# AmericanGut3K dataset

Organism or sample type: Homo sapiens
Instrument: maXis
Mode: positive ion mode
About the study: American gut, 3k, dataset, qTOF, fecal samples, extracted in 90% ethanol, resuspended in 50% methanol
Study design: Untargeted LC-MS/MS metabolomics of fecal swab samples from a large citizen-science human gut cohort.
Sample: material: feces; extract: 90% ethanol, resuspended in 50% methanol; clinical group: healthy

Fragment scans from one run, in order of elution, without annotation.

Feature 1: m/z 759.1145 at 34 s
121.0662 28.5
122.0711 8.1
138.0915 38.8
139.0939 3.6
243.9445 5.2
245.9359 4.4
539.9647 4.5
540.0107 9.7
622.0269 100.0
623.0353 17.9

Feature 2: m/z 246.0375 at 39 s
84.0827 18.0
100.0760 9.2
142.0764 8.5
175.0291 15.0
178.0448 8.2
182.1166 11.7
188.1198 8.5
200.1351 8.5
228.1227 12.5
246.0393 100.0

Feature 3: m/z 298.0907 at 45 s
120.0814 10.7
142.0860 18.2
143.0359 14.3
145.1040 11.4
150.0985 11.7
152.0577 10.4
220.0516 10.4
223.1810 10.4
225.0818 12.0
298.0922 100.0

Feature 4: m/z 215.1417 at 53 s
116.0695 100.0
118.0929 8.9
129.0679 11.3
141.0535 7.0
175.1492 9.2
197.1012 12.2
198.1635 10.4
198.1911 9.8
199.1759 17.4
215.1409 77.1

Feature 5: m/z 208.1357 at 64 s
95.0484 9.2
97.0995 12.9
118.0277 7.5
121.0647 38.1
146.0607 100.0
152.9704 10.2
154.0802 6.5
165.0676 7.2
171.0334 7.5
191.0881 6.5

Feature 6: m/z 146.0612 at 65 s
92.9857 5.1
100.1139 14.2
120.0825 6.9
128.9527 8.4
146.0623 100.0

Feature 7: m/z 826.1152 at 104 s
146.0614 10.2
159.0914 4.1
188.0730 29.7
189.0760 4.0
205.0982 27.9
540.0191 4.2
622.0286 100.0
623.0411 13.5
644.0028 13.4
677.0726 4.2

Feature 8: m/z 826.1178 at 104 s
188.0704 23.3
205.0959 19.6
206.0967 4.1
330.0146 2.7
540.0039 7.3
622.0278 100.0
623.0258 17.9
624.0449 2.8
644.0207 11.8
645.0125 2.9

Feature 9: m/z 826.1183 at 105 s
146.0627 7.3
183.9576 2.8
188.0717 30.6
205.0976 32.3
477.9925 3.7
540.0086 3.3
559.0460 2.9
622.0314 100.0
623.0339 17.1
644.0139 8.5

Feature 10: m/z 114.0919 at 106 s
90.9480 5.3
114.0919 100.0

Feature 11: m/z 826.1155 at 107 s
146.0602 3.2
188.0710 23.6
205.0973 33.8
413.9715 3.2
477.9905 3.2
540.0012 8.1
621.9454 3.5
622.0291 100.0
623.0336 16.0
644.0141 5.1

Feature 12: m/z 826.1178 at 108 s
146.0599 2.8
188.0716 23.5
189.0712 3.3
205.0974 27.1
206.1011 4.0
455.9905 3.1
540.0060 7.1
558.0062 3.0
622.0292 100.0
623.0309 15.0

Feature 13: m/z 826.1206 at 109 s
146.0612 4.3
188.0713 21.3
189.0744 2.6
205.0974 25.9
206.0997 2.3
540.0070 5.4
558.0247 2.8
622.0298 100.0
623.0345 14.3
624.0405 4.4

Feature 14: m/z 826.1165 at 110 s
146.0599 4.7
188.0710 21.4
205.0968 23.7
247.9353 2.6
477.9927 3.8
540.0037 9.0
558.0211 3.2
622.0289 100.0
623.0288 16.5
644.0043 3.5

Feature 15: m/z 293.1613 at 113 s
110.0728 22.6
127.0994 16.7
132.0684 14.8
215.1173 42.0
216.1227 12.0
257.1464 23.8
258.1499 13.1
275.1510 100.0
276.1526 32.3
293.1575 24.5

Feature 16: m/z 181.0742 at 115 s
95.9720 9.6
97.9700 6.4
102.0419 9.0
113.9707 7.6
121.0637 10.2
124.0518 47.5
136.0767 6.7
159.9588 9.0
165.0588 6.1
181.0723 100.0

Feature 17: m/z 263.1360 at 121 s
86.0962 7.1
145.0895 3.5
162.0537 3.3
177.0226 3.4
219.1716 3.3
245.0909 3.4
261.0657 3.4
261.0904 3.1
261.1312 100.0
263.1372 37.0

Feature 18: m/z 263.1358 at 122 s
86.0974 6.1
179.1992 2.4
231.1249 2.4
235.8917 2.9
239.0271 2.5
261.1310 100.0
263.1364 33.6

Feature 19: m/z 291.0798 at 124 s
121.9127 14.3
136.0767 22.2
165.0545 10.2
191.0997 9.8
229.0965 14.6
249.0431 16.8
257.2255 13.6
287.0958 11.4
289.0880 100.0
291.0829 98.7

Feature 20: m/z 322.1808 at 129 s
111.0823 29.2
152.0726 26.3
222.0043 22.6
233.1168 35.8
277.0909 40.1
303.1467 100.0
305.1092 23.4
305.1514 31.4
315.1620 26.3
320.1754 33.6

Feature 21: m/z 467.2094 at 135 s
209.1056 8.4
255.1640 14.2
277.9406 7.5
305.1584 17.8
306.1559 8.9
321.1108 8.2
408.8014 7.7
448.1575 7.7
465.1387 58.9
467.2058 100.0

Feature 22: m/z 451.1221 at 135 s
245.1283 6.8
283.1737 12.0
295.1926 7.7
321.1288 7.7
430.0774 8.8
442.7719 7.0
448.1725 10.7
449.1393 7.5
449.2272 8.8
451.1216 100.0

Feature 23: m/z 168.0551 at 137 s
74.9754 4.9
84.9593 9.9
109.0353 4.9
126.0446 10.8
126.0914 5.1
139.0535 16.0
147.0353 6.4
148.0593 6.7
155.0470 9.6
168.0564 100.0

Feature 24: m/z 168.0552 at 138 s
102.9709 5.2
121.0849 5.0
126.0457 16.6
135.0507 8.4
139.0532 13.4
142.9519 6.6
146.0417 6.9
151.1001 5.2
155.0496 6.6
168.0553 100.0

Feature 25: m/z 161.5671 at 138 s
89.0591 11.3
100.0275 12.5
120.0381 18.1
122.0430 10.1
126.0446 78.2
135.0526 19.3
138.0572 15.3
139.0539 100.0
145.0172 32.7
148.0582 65.7

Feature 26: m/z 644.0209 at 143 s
143.0697 55.9
239.1198 55.9
265.1154 55.9
299.1960 86.5
387.0858 57.6
420.0556 57.6
480.1901 66.1
490.5855 57.6
602.0271 100.0
641.0096 81.3

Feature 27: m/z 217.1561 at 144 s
101.0610 84.8
153.0210 87.9
161.0646 97.0
165.0077 84.8
170.0674 100.0
174.1235 72.7
179.0671 97.0
181.0819 66.7
194.9398 66.7
200.1484 69.7

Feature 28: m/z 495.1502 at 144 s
109.1030 4.9
116.0710 6.8
175.1310 4.9
177.0652 4.9
239.0895 5.3
326.9790 4.9
365.0009 9.4
375.1978 8.2
436.1437 5.2
495.1498 100.0

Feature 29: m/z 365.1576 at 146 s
156.1397 1.4
190.9971 1.3
202.0482 1.4
202.0879 1.7
203.0356 1.2
207.1508 1.5
275.1109 1.4
363.0714 2.2
363.1620 39.9
365.1576 100.0

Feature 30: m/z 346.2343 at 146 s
89.0602 49.2
133.0867 49.4
134.0909 5.3
177.1128 18.4
221.1394 5.7
283.1765 3.1
327.2021 100.0
328.2060 29.4
329.2065 5.2
344.2302 5.0

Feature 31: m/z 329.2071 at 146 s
89.0603 94.7
90.0632 7.2
133.0866 94.2
134.0906 8.9
177.1118 40.2
178.1169 4.0
221.1387 6.5
239.1491 8.1
283.1754 7.5
327.2017 100.0

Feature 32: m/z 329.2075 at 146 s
89.0602 94.1
133.0865 96.5
134.0902 9.5
177.1129 42.9
178.1162 6.5
221.1397 8.4
239.1508 7.5
283.1754 7.6
327.2018 100.0
329.2054 5.2

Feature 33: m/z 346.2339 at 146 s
89.0601 45.2
133.0867 49.6
134.0901 3.1
177.1129 19.5
221.1396 4.4
239.1498 3.8
327.2021 100.0
328.2055 27.7
329.2073 5.8
344.2273 5.6

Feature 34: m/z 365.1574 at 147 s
305.1594 12.8
363.1624 100.0
365.1591 35.9

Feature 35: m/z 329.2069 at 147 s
89.0602 82.7
90.0634 6.1
133.0866 100.0
134.0899 10.5
177.1130 40.4
178.1154 6.4
221.1406 10.0
239.1500 7.3
283.1752 8.2
327.2020 89.6

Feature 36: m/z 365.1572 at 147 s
305.1575 11.3
363.1633 100.0
365.1604 19.3

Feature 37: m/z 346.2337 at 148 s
89.0602 40.7
133.0865 41.3
134.0899 4.0
177.1134 13.8
221.1383 4.1
283.1758 3.7
327.2018 100.0
328.2057 27.6
329.2084 3.6
344.2293 5.2

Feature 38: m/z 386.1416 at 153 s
89.0602 34.9
133.0865 36.2
177.1131 16.2
221.1395 5.9
265.1651 2.0
283.1742 2.6
327.2036 3.9
371.2277 100.0
372.2303 8.8

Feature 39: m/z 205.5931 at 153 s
126.0455 21.9
139.0521 24.2
145.0163 21.5
148.0608 14.8
161.0667 98.0
163.0285 29.4
163.0659 16.4
181.0369 22.6
183.0797 100.0
189.0372 10.7

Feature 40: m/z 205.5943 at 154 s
126.0468 14.2
139.0522 21.8
145.0159 21.4
148.0567 12.7
161.0646 54.1
163.0285 27.3
174.0722 13.4
181.0410 10.8
183.0796 100.0
189.0432 30.3

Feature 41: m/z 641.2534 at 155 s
89.0606 27.6
133.0869 24.4
156.0118 17.2
177.1133 13.0
221.1371 2.4
271.0314 12.9
371.2279 100.0
372.2330 15.6

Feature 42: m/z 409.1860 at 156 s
349.1843 13.2
407.1888 100.0
409.1875 9.8

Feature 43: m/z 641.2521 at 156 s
89.0594 15.9
133.0870 26.2
156.0126 21.0
177.1150 13.1
221.1395 5.9
271.0300 20.9
283.1763 3.3
371.2279 100.0
372.2312 23.8
373.1422 3.7

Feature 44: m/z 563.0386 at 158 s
135.0214 4.6
271.0294 6.6
293.0145 100.0
294.0179 13.4
295.0118 5.8
295.1516 6.7
297.1421 5.9
395.1154 5.1
481.2621 27.3
560.2805 6.2

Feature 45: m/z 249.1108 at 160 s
81.0726 5.7
121.0669 6.0
126.1006 6.6
159.0089 8.4
177.0219 14.9
178.0768 5.5
195.0300 8.0
216.0179 4.6
228.1052 5.5
249.1114 100.0

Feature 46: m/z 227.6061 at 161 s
145.0185 27.7
161.0654 51.6
163.0282 22.4
181.0401 18.0
183.0803 65.4
189.0454 22.7
191.1071 21.5
205.0905 100.0
207.0531 40.7
209.1182 17.8

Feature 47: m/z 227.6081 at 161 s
85.0662 18.3
145.0179 35.1
161.0637 33.7
163.0297 31.9
174.0731 13.0
183.0780 47.8
189.0416 19.9
205.0930 100.0
207.0542 61.1
209.1148 20.0

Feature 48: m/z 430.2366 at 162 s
87.0445 2.8
89.0603 43.3
103.0393 4.2
133.0866 43.8
177.1127 19.0
221.1390 6.3
327.2004 2.4
371.2272 3.7
415.2542 100.0
416.2578 11.2

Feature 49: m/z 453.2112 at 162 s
393.2104 13.0
394.2149 3.5
451.2155 100.0
453.2110 24.8

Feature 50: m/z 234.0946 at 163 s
139.0538 13.6
147.0390 18.4
161.0647 26.4
174.0715 20.0
183.0805 24.4
184.0813 15.3
205.0148 10.3
205.0944 37.8
207.0607 11.2
234.0949 100.0

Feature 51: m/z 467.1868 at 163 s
116.0695 5.2
222.0169 5.1
251.0838 4.6
321.1246 7.9
407.1862 9.7
409.1878 7.2
457.7497 4.6
465.1490 6.6
465.1970 62.4
467.1906 100.0

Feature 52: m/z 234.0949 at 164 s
139.0532 14.2
148.0595 8.5
152.0609 12.3
160.0477 9.7
161.0665 11.4
179.0550 10.1
183.0792 7.7
205.0945 23.2
212.0777 7.7
234.0960 100.0

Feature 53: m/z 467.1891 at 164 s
302.9988 3.8
389.2520 4.4
405.0552 4.6
405.1683 3.8
407.1787 9.6
407.2111 3.7
408.1993 6.3
465.1929 100.0
465.2707 3.7
467.1843 65.5

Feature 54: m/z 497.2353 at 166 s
177.1129 0.7
206.0862 0.7
240.1100 0.7
271.0923 0.6
388.3205 0.8
407.2606 0.8
495.1427 1.1
495.2408 23.0
495.2873 3.9
497.2372 100.0

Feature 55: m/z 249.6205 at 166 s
145.0186 17.5
161.0648 41.8
163.0270 33.7
174.0730 16.9
183.0792 23.3
189.0467 27.1
205.0919 45.8
207.0537 29.5
227.1054 100.0
233.0672 28.0

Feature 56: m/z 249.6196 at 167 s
139.0529 10.5
163.0284 36.9
181.0383 11.3
183.0785 24.9
189.0434 19.8
196.0889 11.8
205.0910 47.7
207.0540 57.1
227.1053 100.0
233.0675 23.2

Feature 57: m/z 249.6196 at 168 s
145.0176 16.0
161.0661 39.8
174.0742 18.4
181.0364 11.9
183.0783 37.3
189.0431 24.6
205.0943 33.4
207.0546 56.5
227.1038 100.0
233.0718 26.7

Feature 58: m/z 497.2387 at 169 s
437.2361 12.3
438.2399 2.7
495.2411 100.0
497.2389 12.6

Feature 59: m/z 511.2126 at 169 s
115.0370 3.7
191.1106 4.2
233.0653 7.1
384.2645 3.4
393.2094 4.2
406.1717 4.3
451.2311 4.3
453.2036 4.8
509.2243 65.8
511.2136 100.0

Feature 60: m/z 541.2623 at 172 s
277.0984 0.7
451.2171 0.8
481.2585 2.4
503.5393 0.8
539.2662 32.4
541.2620 100.0

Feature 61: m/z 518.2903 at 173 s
87.0444 3.1
89.0603 38.4
133.0865 47.2
177.1125 20.3
221.1390 5.8
265.1652 3.4
309.1913 2.6
459.2796 2.5
503.3061 100.0
504.3107 16.0

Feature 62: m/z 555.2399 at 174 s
191.1648 3.9
225.0656 3.6
321.1738 4.6
381.1186 4.1
384.1637 5.3
429.1432 3.9
495.2326 3.8
513.3173 8.4
553.2501 33.2
555.2388 100.0

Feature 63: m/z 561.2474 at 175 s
89.0594 14.9
95.0858 5.1
133.0855 13.6
229.0977 5.9
308.1742 6.5
397.1841 5.3
503.3049 5.6
547.3059 5.4
558.2538 8.0
561.2472 100.0

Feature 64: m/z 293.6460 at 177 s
89.0593 30.0
145.0188 27.3
161.0657 26.2
163.0295 36.0
189.0459 28.8
207.0543 64.8
233.0690 29.4
251.0824 74.8
271.1297 100.0
277.0966 40.6

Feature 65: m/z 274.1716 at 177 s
80.0556 21.9
89.0605 100.0
102.0683 21.2
124.0833 16.5
133.0860 61.3
155.1022 13.2
177.1138 13.2
191.1389 5.7
199.1283 6.6
221.1382 15.5

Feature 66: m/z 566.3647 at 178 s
89.0602 26.9
133.0865 28.9
177.1126 13.8
221.1389 4.9
265.1656 2.8
547.3326 65.1
548.3356 16.3
549.3383 3.9
564.3593 100.0
566.3642 6.3

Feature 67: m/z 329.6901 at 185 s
89.0600 100.0
133.0867 50.8
144.0787 77.6
166.0911 70.6
177.1128 32.1
188.1057 26.1
210.1166 14.0
221.1395 9.6
232.1302 6.2
283.1729 5.6

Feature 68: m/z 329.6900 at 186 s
89.0600 100.0
90.0645 6.4
133.0869 58.5
144.0783 64.0
166.0907 44.5
177.1121 29.9
188.1041 32.5
210.1174 14.2
221.1384 6.4
283.1713 6.9

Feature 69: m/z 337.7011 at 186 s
89.0602 100.0
133.0863 45.2
144.0778 53.5
166.0914 53.5
188.1041 44.2
207.0544 30.0
251.0799 21.4
277.0958 20.3
315.1556 27.6
329.1894 31.0

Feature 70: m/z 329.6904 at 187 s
87.0428 4.8
89.0597 100.0
133.0866 64.5
134.0862 4.8
144.0780 52.4
166.0918 59.6
177.1128 24.4
188.1056 33.2
210.1165 7.7
221.1381 11.1

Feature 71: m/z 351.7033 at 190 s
89.0602 100.0
133.0869 63.4
134.0883 5.7
144.0782 41.7
166.0913 69.8
177.1124 39.6
188.1050 32.4
210.1158 12.5
221.1388 10.5
283.1752 7.7

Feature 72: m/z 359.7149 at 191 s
89.0607 100.0
133.0870 77.2
144.0775 39.0
166.0912 52.2
177.1115 32.6
188.1039 44.7
210.1167 26.5
232.1303 19.8
351.2026 43.5
351.7061 20.9

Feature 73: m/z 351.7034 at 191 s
89.0602 100.0
133.0866 53.2
134.0916 8.8
144.0780 59.3
155.0997 3.7
166.0913 44.2
177.1138 17.1
188.1040 34.0
210.1169 5.7
221.1404 10.7

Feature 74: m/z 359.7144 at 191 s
89.0599 100.0
133.0864 80.4
144.0781 55.3
166.0908 51.7
177.1126 49.8
188.1061 34.1
210.1185 37.1
232.1307 22.3
351.2009 30.8
351.7039 11.6

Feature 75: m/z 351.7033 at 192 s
89.0602 100.0
90.0644 11.8
133.0861 59.8
134.0909 10.1
144.0775 52.8
166.0916 48.3
177.1125 31.4
188.1047 26.8
210.1160 33.4
221.1398 13.3

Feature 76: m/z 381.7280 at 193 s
89.0603 100.0
133.0868 78.4
144.0775 36.1
166.0918 54.1
177.1136 37.1
188.1049 46.6
210.1172 30.8
232.1313 26.1
373.2161 49.1
373.7164 16.0

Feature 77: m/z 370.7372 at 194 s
89.0599 100.0
102.0690 12.5
133.0867 95.7
144.0795 13.3
155.0999 27.2
166.0920 15.3
177.1130 68.5
199.1266 18.6
221.1384 29.8
362.2249 14.0

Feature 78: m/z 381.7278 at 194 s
89.0606 100.0
133.0862 82.0
144.0774 40.9
166.0918 61.3
177.1125 30.2
188.1044 39.5
210.1182 34.2
232.1313 16.3
373.2162 51.9
373.7183 15.4

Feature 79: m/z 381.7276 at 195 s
89.0603 100.0
133.0867 67.7
144.0783 30.4
166.0905 38.3
177.1120 36.7
188.1036 41.7
210.1168 19.9
232.1326 20.0
254.1465 15.0
373.2137 44.0

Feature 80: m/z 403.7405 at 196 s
89.0599 100.0
133.0865 92.3
144.0773 24.0
166.0906 50.5
177.1134 33.0
188.1044 50.3
210.1175 34.4
232.1306 24.3
395.2299 63.3
395.7291 24.3

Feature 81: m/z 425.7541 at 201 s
89.0602 100.0
133.0862 81.5
144.0781 25.0
166.0913 37.7
177.1134 39.1
188.1039 44.4
210.1166 18.6
232.1306 26.2
417.2413 65.5
417.7428 22.7

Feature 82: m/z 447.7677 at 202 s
89.0600 100.0
133.0867 91.3
144.0785 23.3
166.0911 53.7
177.1123 56.3
188.1045 57.9
210.1184 38.5
221.1377 31.2
439.2525 88.1
439.7552 22.1

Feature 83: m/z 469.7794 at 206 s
89.0608 100.0
133.0864 92.1
144.0776 32.0
166.0903 30.7
177.1130 46.3
210.1189 32.3
232.1283 37.0
254.1428 30.1
450.2797 34.3
461.2664 65.2

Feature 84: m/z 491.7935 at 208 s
89.0607 95.3
133.0872 100.0
166.0919 40.3
177.1135 67.4
188.1045 39.1
210.1178 40.5
232.1303 32.4
254.1455 23.7
483.2803 63.5
483.7841 25.0

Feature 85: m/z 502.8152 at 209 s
89.0602 81.1
133.0862 100.0
155.0987 16.5
166.0894 22.7
177.1139 34.4
188.1033 14.5
199.1277 23.4
221.1393 23.4
243.1553 16.8
501.2623 36.4

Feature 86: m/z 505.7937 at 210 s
89.0602 100.0
131.0698 10.9
133.0866 89.4
144.0783 17.6
166.0918 27.8
177.1129 51.5
188.1032 25.9
210.1197 15.2
221.1387 29.9
232.1299 19.8

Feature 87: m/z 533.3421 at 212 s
89.0609 95.6
133.0871 100.0
177.1136 56.4
221.1402 28.8
254.1413 28.0
524.8294 92.2
525.3348 38.8
527.3050 80.8
527.8110 37.1
533.3417 30.4

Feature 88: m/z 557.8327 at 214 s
89.0603 100.0
133.0867 94.4
177.1129 31.6
188.1030 39.0
546.8455 31.7
547.3486 33.1
549.3204 69.1
549.8215 64.2
555.3596 28.7
557.8311 98.7

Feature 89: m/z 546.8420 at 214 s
89.0604 84.8
133.0869 100.0
166.0907 23.4
177.1135 61.2
188.1041 26.5
210.1158 16.4
221.1387 28.4
232.1295 13.9
265.1646 13.8
545.2861 32.6

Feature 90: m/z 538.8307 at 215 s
80.0558 10.6
89.0599 82.4
102.0689 22.6
133.0864 100.0
155.1004 25.1
177.1132 56.8
199.1250 25.3
221.1387 28.3
243.1526 11.0
265.1642 15.3

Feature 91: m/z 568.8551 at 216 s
89.0611 74.7
133.0867 100.0
144.0791 15.4
177.1130 50.7
188.1057 15.9
221.1402 32.5
232.1294 17.3
243.1529 18.8
567.3011 30.6
568.8542 15.4

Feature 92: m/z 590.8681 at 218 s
89.0600 84.2
133.0873 100.0
166.0909 20.0
177.1134 37.6
188.1048 14.0
221.1417 25.2
243.1524 16.5
254.1418 15.6
265.1696 19.8
589.3151 40.5

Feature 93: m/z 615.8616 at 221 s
89.0606 100.0
133.0871 94.0
166.0922 16.1
177.1139 49.5
210.1181 22.0
221.1402 33.0
232.1324 13.5
243.1534 13.8
254.1432 15.6
612.8840 18.1

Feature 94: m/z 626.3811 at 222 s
89.0603 28.2
133.0866 29.9
177.1139 22.8
199.1278 11.0
221.1391 14.9
615.3592 9.6
623.0309 100.0
623.8729 13.0
624.0333 28.5
624.3725 15.8

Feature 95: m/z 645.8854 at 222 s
89.0600 54.3
133.0861 60.6
177.1146 28.8
276.1592 15.5
634.8963 25.5
635.3824 17.3
637.3668 25.8
643.4064 21.8
643.9146 20.1
645.8843 100.0

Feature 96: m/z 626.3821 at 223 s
89.0604 23.3
133.0872 24.0
155.1013 7.7
177.1143 22.5
199.1271 7.4
221.1397 15.7
541.0109 6.6
623.0318 100.0
623.8680 6.8
624.0328 30.1

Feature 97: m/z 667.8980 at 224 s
89.0606 71.4
133.0869 55.0
177.1118 35.7
221.1399 21.0
656.9120 29.0
657.4113 30.1
659.3856 31.6
665.4232 45.8
665.9181 48.2
667.8977 100.0

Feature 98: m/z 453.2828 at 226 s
89.0605 100.0
102.0702 15.6
124.0813 23.5
133.0871 61.1
144.0802 16.6
146.0946 20.4
155.0997 35.0
166.0921 17.7
177.1149 55.3
221.1414 14.3

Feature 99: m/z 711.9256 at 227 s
89.0615 51.2
133.0865 61.3
144.0785 21.5
177.1134 40.8
700.9362 35.9
701.4302 45.8
703.9131 40.0
709.4497 65.7
709.9463 41.6
711.9239 100.0

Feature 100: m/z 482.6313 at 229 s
80.0559 31.8
89.0609 89.5
102.0689 20.7
124.0809 21.7
133.0878 100.0
144.0765 17.3
166.0914 18.7
177.1125 52.6
210.1158 16.0
221.1418 43.6

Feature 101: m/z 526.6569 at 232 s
89.0611 72.3
102.0669 13.2
124.0815 15.0
133.0866 100.0
144.0784 14.9
166.0923 17.6
177.1120 43.3
188.1028 15.0
221.1397 17.9
254.1442 11.2

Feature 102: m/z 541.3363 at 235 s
89.0597 89.9
124.0805 42.4
133.0857 100.0
144.0785 24.0
155.0976 24.8
166.0913 38.4
177.1130 70.1
210.1187 20.2
215.1311 58.0
221.1413 25.7

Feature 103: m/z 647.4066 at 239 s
89.0617 15.6
133.0884 13.5
215.1292 100.0
216.1317 8.6
259.1527 13.9
260.1555 4.7
303.1793 5.4
347.2084 7.9
629.3727 6.3
647.4006 27.4

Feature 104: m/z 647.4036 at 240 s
89.0597 13.6
133.0880 8.8
215.1292 100.0
216.1314 11.0
259.1517 15.2
303.1849 8.9
347.2150 8.7
611.3630 17.5
629.3836 15.2
647.4102 29.6

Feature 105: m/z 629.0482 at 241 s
89.0602 100.0
133.0872 82.5
134.0900 24.5
144.0738 30.8
155.1042 28.4
166.0926 28.1
177.1144 45.3
216.1347 26.0
221.1426 33.2
222.1409 20.8

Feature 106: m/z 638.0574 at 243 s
89.0609 33.2
133.0875 100.0
137.0938 14.2
155.0993 69.7
177.1141 43.9
190.1199 19.4
199.1299 17.1
221.1410 37.1
265.1689 14.2
599.1486 13.9

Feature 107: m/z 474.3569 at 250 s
114.0910 55.4
161.1308 47.8
215.1801 32.5
289.2177 86.4
309.2586 37.4
327.2687 100.0
337.2536 40.6
345.2170 33.6
373.2789 33.0
474.3543 60.9

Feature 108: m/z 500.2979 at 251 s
133.0844 9.7
146.0725 4.6
155.0855 4.9
173.1292 5.7
333.1664 4.5
408.7443 5.6
437.2175 4.5
467.2347 4.6
498.3158 8.8
500.2971 100.0

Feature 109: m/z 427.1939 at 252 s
119.0889 13.7
147.1163 18.3
165.1302 23.2
304.1951 11.1
305.1763 10.1
367.1772 19.1
397.1416 10.1
410.2797 10.3
424.2991 11.1
427.1988 100.0

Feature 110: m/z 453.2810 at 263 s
89.0585 12.6
133.0997 15.0
145.1019 13.5
235.1385 12.6
250.1531 12.0
351.2517 13.8
362.1609 13.2
450.2878 12.3
451.2730 25.8
453.2782 100.0

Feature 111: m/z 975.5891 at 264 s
310.2643 5.0
476.3035 7.6
478.3134 28.3
479.3212 10.4
498.2847 66.8
499.2841 21.9
500.2976 100.0
501.3015 38.4
502.2993 8.8
975.5909 9.4

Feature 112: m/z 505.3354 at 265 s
128.1182 1.9
177.1443 2.6
214.2198 1.8
304.9002 2.2
478.9838 2.0
499.9324 1.9
502.3160 5.7
503.3215 2.8
503.3521 2.5
505.3334 100.0

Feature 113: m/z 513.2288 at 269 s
131.0751 10.7
145.0990 10.1
191.1485 15.1
332.1957 9.2
365.2963 8.0
453.2075 22.9
463.2221 8.2
511.2526 8.2
511.3210 14.5
513.2305 100.0

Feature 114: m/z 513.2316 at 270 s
133.0847 13.8
189.1225 8.3
191.1464 8.7
358.2437 7.8
364.6990 8.3
413.2689 13.8
453.2174 11.6
511.2344 8.5
511.2767 7.6
513.2272 100.0

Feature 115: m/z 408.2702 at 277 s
78.9454 11.4
125.0608 10.1
139.1127 12.6
149.0094 10.7
162.1107 10.4
169.1296 11.4
337.2392 12.6
377.1730 10.4
406.2612 12.6
408.2734 100.0

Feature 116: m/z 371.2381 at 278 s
149.1212 7.9
225.1078 6.3
227.1476 6.4
237.1483 8.7
253.9949 5.6
304.1496 6.9
354.2573 8.4
369.1914 11.0
369.2291 8.1
371.2408 100.0

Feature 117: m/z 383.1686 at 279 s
101.0613 6.6
119.0876 6.8
168.1373 6.9
187.1526 6.4
296.1686 7.1
323.1528 15.8
365.3236 9.8
381.1885 15.8
381.2743 7.7
383.1679 100.0

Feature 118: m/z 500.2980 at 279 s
132.0740 4.6
162.0600 5.9
202.1097 6.0
214.0913 5.1
225.0010 5.2
236.1402 4.9
460.2928 5.4
461.1984 5.0
482.2845 16.2
500.2987 100.0
